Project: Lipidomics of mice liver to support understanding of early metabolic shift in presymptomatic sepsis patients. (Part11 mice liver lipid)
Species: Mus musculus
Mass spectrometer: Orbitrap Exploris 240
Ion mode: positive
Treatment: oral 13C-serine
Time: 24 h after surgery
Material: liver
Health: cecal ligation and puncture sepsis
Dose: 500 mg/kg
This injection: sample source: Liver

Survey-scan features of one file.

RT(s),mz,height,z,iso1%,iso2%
214,503.107,1.1e6,1,45,35
214,300.061,8.7e5,-,-,-
214,281.052,8.6e5,-,-,-
214,225.043,6.9e5,-,-,-
214,543.100,4.6e5,1,40,-
214,526.431,3.3e5,-,-,-
214,297.082,1.3e6,1,27,21
214,564.161,9.3e5,1,51,-
214,552.160,5.1e5,1,44,-
214,301.058,4.7e5,-,-,-
214,224.064,3.2e5,-,-,-
214,248.059,3.1e5,-,-,-
215,202.078,2.1e6,1,10,-
215,203.086,4.2e5,-,-,-
215,658.226,3.6e5,-,-,-
215,838.178,3.5e5,-,-,-
215,852.232,2.9e5,-,-,-
216,483.133,6.2e5,1,36,24
216,645.434,4.5e5,-,-,-
216,506.210,3.6e5,-,-,-
216,288.922,3.5e5,-,-,-
216,640.479,3.3e5,1,60,-
216,478.178,3.4e6,1,44,27
216,355.070,2.9e6,1,32,15
216,499.107,7.6e5,1,44,42
217,723.588,1.8e6,1,46,12
217,362.298,1.0e6,2,48,-
218,688.161,9.1e5,1,61,44
219,562.402,3.4e5,1,37,-
220,838.559,3.9e5,1,57,-
220,459.302,3.3e6,1,32,-
220,476.329,3.3e6,1,31,5
220,504.360,2.7e6,1,31,6
220,518.376,1.3e6,1,32,-
220,497.258,4.5e5,-,-,-
220,407.316,3.8e5,-,-,-
221,762.180,7.0e5,-,-,-
223,716.229,3.8e6,1,62,-
224,651.145,3.5e6,-,-,-
224,224.063,3.2e6,-,-,-
224,884.543,3.0e6,-,-,-
224,268.978,3.0e6,-,-,-
224,729.225,4.1e6,-,-,-
224,285.010,3.4e6,-,-,-
224,743.239,3.1e6,-,-,-
225,227.451,3.1e6,-,-,-
226,634.150,3.2e6,-,-,-
227,649.124,3.5e6,1,38,-
227,521.118,2.8e6,-,-,-
228,388.394,1.0e6,-,-,-
228,671.243,7.7e5,-,-,-
228,790.559,1.1e6,1,61,-
229,740.557,3.1e5,-,-,-
230,499.334,5.6e5,-,-,-
230,640.478,5.6e5,-,-,-
230,853.230,4.5e5,-,-,-
230,354.409,4.1e5,-,-,-
230,573.426,3.9e5,-,-,-
230,719.229,2.9e5,-,-,-
230,612.164,7.1e5,1,57,37
230,645.434,4.3e5,-,-,-
230,816.573,3.3e5,-,-,-
231,814.558,3.8e5,1,49,-
232,709.146,6.5e5,1,63,50
232,669.156,4.8e5,1,62,-
234,774.564,4.2e5,1,56,-
234,360.324,1.0e6,1,20,-
234,340.394,9.8e5,1,28,-
234,389.397,3.1e5,-,-,-
235,675.676,1.6e6,1,42,15
235,860.544,5.4e5,1,51,16
235,734.245,2.8e5,-,-,-
236,624.520,3.8e5,1,40,-
236,744.224,9.2e5,1,68,56
237,716.193,8.7e5,1,70,50
237,638.463,3.0e5,1,48,-
240,612.164,4.6e5,-,-,-
240,282.905,3.6e5,-,-,-
241,513.349,4.5e5,1,31,-
241,805.120,2.9e5,1,77,70
242,732.222,4.1e6,1,70,49
242,822.147,2.6e6,1,79,64
242,669.154,2.0e6,1,62,48
242,709.148,1.7e6,1,65,47
242,760.254,1.6e6,1,66,55
242,746.238,1.4e6,1,59,51
242,725.121,7.0e5,1,71,62
242,850.178,6.7e5,1,80,75
242,586.438,5.7e5,1,38,10
242,371.240,2.8e5,1,26,-
243,836.544,2.2e6,1,49,20
243,841.499,3.8e5,1,48,-
243,819.517,3.5e5,1,49,-
243,429.089,3.0e5,-,-,-
244,538.181,1.5e6,1,48,32
245,852.230,1.6e6,1,85,74
245,664.286,3.6e5,1,59,35
246,505.086,1.7e6,1,47,33
246,723.143,1.7e6,1,63,52
246,577.127,1.0e6,1,48,39
